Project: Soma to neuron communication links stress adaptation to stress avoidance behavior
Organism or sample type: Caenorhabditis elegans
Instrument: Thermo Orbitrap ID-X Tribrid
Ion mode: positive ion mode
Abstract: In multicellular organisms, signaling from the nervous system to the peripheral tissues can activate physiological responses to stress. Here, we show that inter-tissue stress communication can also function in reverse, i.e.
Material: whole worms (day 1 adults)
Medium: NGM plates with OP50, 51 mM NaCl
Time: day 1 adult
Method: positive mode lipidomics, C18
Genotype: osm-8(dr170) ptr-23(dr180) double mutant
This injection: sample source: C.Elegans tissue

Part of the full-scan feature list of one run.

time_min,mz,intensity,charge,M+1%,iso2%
0.93,335.190,1.3e5,-,-,-
0.95,434.780,1.1e6,-,-,-
0.95,316.238,7.3e5,-,-,-
0.95,288.253,6.3e5,1,19,-
0.95,515.395,6.0e5,-,-,-
0.95,379.270,5.7e5,-,-,-
0.95,598.373,5.3e5,-,-,-
0.95,267.195,4.8e5,-,-,-
0.95,605.286,4.5e5,-,-,-
0.95,271.190,3.9e5,-,-,-
0.95,264.196,3.7e5,-,-,-
0.95,730.442,3.3e5,-,-,-
0.95,279.195,3.1e5,-,-,-
0.95,337.237,2.8e5,-,-,-
0.95,359.206,2.7e5,-,-,-
0.95,285.206,2.6e5,-,-,-
0.95,265.180,2.5e5,-,-,-
0.95,342.300,2.5e5,-,-,-
0.95,330.264,2.4e5,-,-,-
0.95,323.221,2.4e5,-,-,-
0.95,869.555,2.2e5,-,-,-
0.95,332.170,2.2e5,-,-,-
0.95,318.264,2.0e5,-,-,-
0.95,354.264,1.6e5,-,-,-
0.95,376.269,1.5e5,-,-,-
0.95,398.290,1.3e5,-,-,-
0.98,503.311,1.3e6,1,37,-
0.98,621.372,5.8e5,1,43,-
0.98,698.390,5.3e5,-,-,-
0.98,262.201,4.9e5,-,-,-
0.98,467.250,4.6e5,-,-,-
0.98,299.185,3.6e5,-,-,-
0.98,297.206,3.3e5,-,-,-
0.98,339.253,3.3e5,-,-,-
0.98,309.206,2.8e5,-,-,-
0.98,298.238,2.5e5,-,-,-
0.98,428.227,2.4e5,-,-,-
0.98,400.305,2.3e5,-,-,-
0.98,370.295,2.2e5,-,-,-
0.98,314.269,1.9e5,-,-,-
0.98,312.253,1.8e5,-,-,-
0.98,346.259,1.5e5,-,-,-
0.98,355.284,1.5e5,-,-,-
0.98,376.197,1.4e5,-,-,-
1.00,574.286,1.1e6,1,28,-
1.00,352.233,4.7e5,-,-,-
1.00,440.211,4.0e5,-,-,-
1.00,368.352,3.8e5,-,-,-
1.00,279.093,2.4e5,-,-,-
1.00,353.268,2.4e5,-,-,-
1.00,272.149,2.3e5,-,-,-
1.00,360.202,2.1e5,-,-,-
1.00,273.206,1.9e5,-,-,-
1.00,326.233,1.6e5,-,-,-
1.00,287.185,1.5e5,-,-,-
1.00,351.216,1.4e5,-,-,-
1.03,419.774,1.5e6,2,65,-
1.03,255.195,9.9e5,-,-,-
1.03,419.301,8.5e5,-,-,-
1.03,311.222,3.8e5,-,-,-
1.03,257.222,3.5e5,-,-,-
1.03,287.175,3.5e5,-,-,-
1.03,257.211,3.2e5,-,-,-
1.03,450.270,2.2e5,-,-,-
1.03,400.269,1.8e5,-,-,-
1.03,281.247,1.5e5,-,-,-
1.03,335.221,1.4e5,-,-,-
1.05,838.542,1.1e6,-,-,-
1.05,504.348,1.0e6,2,85,-
1.05,281.211,4.4e5,-,-,-
1.05,328.285,3.1e5,-,-,-
1.05,701.380,2.9e5,-,-,-
1.05,299.121,2.2e5,-,-,-
1.05,317.136,2.2e5,-,-,-
1.08,277.143,7.3e5,-,-,-
1.08,452.225,7.0e5,-,-,-
1.08,398.241,6.6e5,-,-,-
1.08,269.211,5.8e5,-,-,-
1.08,464.302,5.2e5,-,-,-
1.08,912.579,3.0e5,-,-,-
1.08,812.445,2.9e5,-,-,-
1.08,449.348,2.6e5,-,-,-
1.08,1007.688,2.5e5,-,-,-
1.08,327.216,2.4e5,-,-,-
1.10,446.254,1.3e6,-,-,-
1.10,398.204,1.2e6,-,-,-
1.10,485.238,3.7e5,-,-,-
1.10,476.264,3.2e5,-,-,-
1.10,358.222,3.0e5,-,-,-
1.10,408.223,2.9e5,-,-,-
1.10,335.258,2.6e5,-,-,-
1.10,263.200,2.2e5,-,-,-
1.10,437.181,1.7e5,-,-,-
1.13,868.374,7.5e5,-,-,-
1.13,472.269,6.4e5,-,-,-
1.13,340.248,6.3e5,-,-,-
1.13,463.801,5.0e5,-,-,-
1.13,460.289,4.9e5,-,-,-
1.13,432.212,4.7e5,-,-,-
1.13,520.275,4.3e5,-,-,-
1.13,486.285,3.7e5,-,-,-
1.13,263.128,2.9e5,-,-,-
1.13,370.259,1.5e5,-,-,-
1.16,415.187,6.9e5,-,-,-
1.16,502.265,6.5e5,-,-,-
1.16,453.209,4.9e5,-,-,-
1.16,818.359,4.5e5,-,-,-
1.16,297.133,3.5e5,-,-,-
1.16,299.221,3.4e5,-,-,-
1.16,502.279,3.3e5,-,-,-
1.16,926.594,3.1e5,-,-,-
1.16,507.220,2.6e5,-,-,-
1.16,327.253,2.3e5,-,-,-
1.16,672.351,2.2e5,-,-,-
1.18,448.254,1.6e6,1,22,-
1.18,507.281,1.1e6,-,-,-
1.18,545.322,9.3e5,1,35,-
1.18,531.152,7.1e5,1,42,50
1.18,277.107,6.5e5,-,-,-
1.18,435.198,6.4e5,-,-,-
1.18,279.123,6.3e5,-,-,-
1.18,530.344,5.9e5,-,-,-
1.18,598.382,4.3e5,-,-,-
1.18,447.257,4.2e5,-,-,-
1.18,341.196,4.1e5,-,-,-
1.18,344.280,3.4e5,-,-,-
1.18,253.216,3.3e5,-,-,-
1.18,548.374,3.2e5,-,-,-
1.18,290.211,3.2e5,-,-,-
1.18,414.981,3.0e5,-,-,-
1.18,351.253,2.8e5,-,-,-
1.18,437.203,2.8e5,-,-,-
1.18,431.206,2.7e5,-,-,-
1.18,428.337,2.1e5,-,-,-
1.18,369.263,2.1e5,-,-,-
1.18,339.216,2.0e5,-,-,-
1.21,432.222,9.2e5,1,45,-
1.21,467.348,8.5e5,-,-,-
1.21,250.118,7.7e5,-,-,-
1.21,501.296,7.0e5,-,-,-
1.21,269.175,6.3e5,-,-,-
1.21,283.227,4.9e5,-,-,-
1.21,446.238,3.0e5,-,-,-
1.21,283.154,2.9e5,-,-,-
1.21,426.322,2.5e5,-,-,-
1.21,412.306,1.9e5,-,-,-
1.21,343.211,1.8e5,-,-,-
1.21,381.300,1.7e5,-,-,-
1.23,268.227,8.2e5,-,-,-
1.23,283.190,6.6e5,-,-,-
1.23,279.232,3.4e5,-,-,-
1.23,254.211,3.1e5,-,-,-
1.23,442.352,2.2e5,-,-,-
1.26,334.238,8.4e5,-,-,-
1.26,757.448,4.6e5,-,-,-
1.26,397.798,4.6e5,-,-,-
1.26,325.237,3.6e5,-,-,-
1.26,332.170,1.7e5,-,-,-
1.28,513.809,4.6e5,-,-,-
1.28,460.253,1.9e5,-,-,-
1.28,416.300,1.9e5,-,-,-
1.28,367.247,1.9e5,-,-,-
1.31,307.227,5.6e5,-,-,-
1.31,321.242,3.9e5,-,-,-
1.31,295.227,3.6e5,-,-,-
1.31,293.247,2.8e5,-,-,-
1.31,404.219,2.4e5,-,-,-
1.31,438.261,2.4e5,-,-,-
1.31,266.248,2.2e5,-,-,-
1.31,313.237,1.9e5,-,-,-
1.31,346.259,1.7e5,-,-,-
1.31,271.190,1.5e5,-,-,-
1.31,263.201,1.5e5,-,-,-
1.31,391.780,1.5e5,-,-,-
1.33,743.432,6.8e5,1,40,-
1.33,504.280,2.4e5,-,-,-
1.33,409.175,2.1e5,-,-,-
1.33,311.185,1.7e5,-,-,-
1.33,261.185,1.5e5,-,-,-
1.36,370.295,3.8e5,-,-,-
1.36,297.242,3.8e5,-,-,-
1.36,514.310,2.7e5,-,-,-
1.36,1026.611,2.5e5,1,57,-
1.36,289.216,2.3e5,-,-,-
1.36,409.331,1.6e5,-,-,-
1.36,263.081,1.4e5,-,-,-
1.39,265.216,3.9e5,1,23,-
1.39,641.437,3.3e5,1,33,-
1.39,611.390,2.3e5,-,-,-
1.39,430.270,1.8e5,-,-,-
1.39,474.249,1.7e5,-,-,-
1.39,457.222,1.4e5,-,-,-
1.41,304.300,1.3e6,1,23,-
1.41,358.295,2.5e5,-,-,-
1.41,546.270,2.2e5,-,-,-
1.41,628.296,1.7e5,-,-,-
1.41,364.188,1.5e5,-,-,-
1.41,574.300,1.4e5,-,-,-
1.41,395.315,1.4e5,-,-,-
1.44,318.191,8.7e5,-,-,-
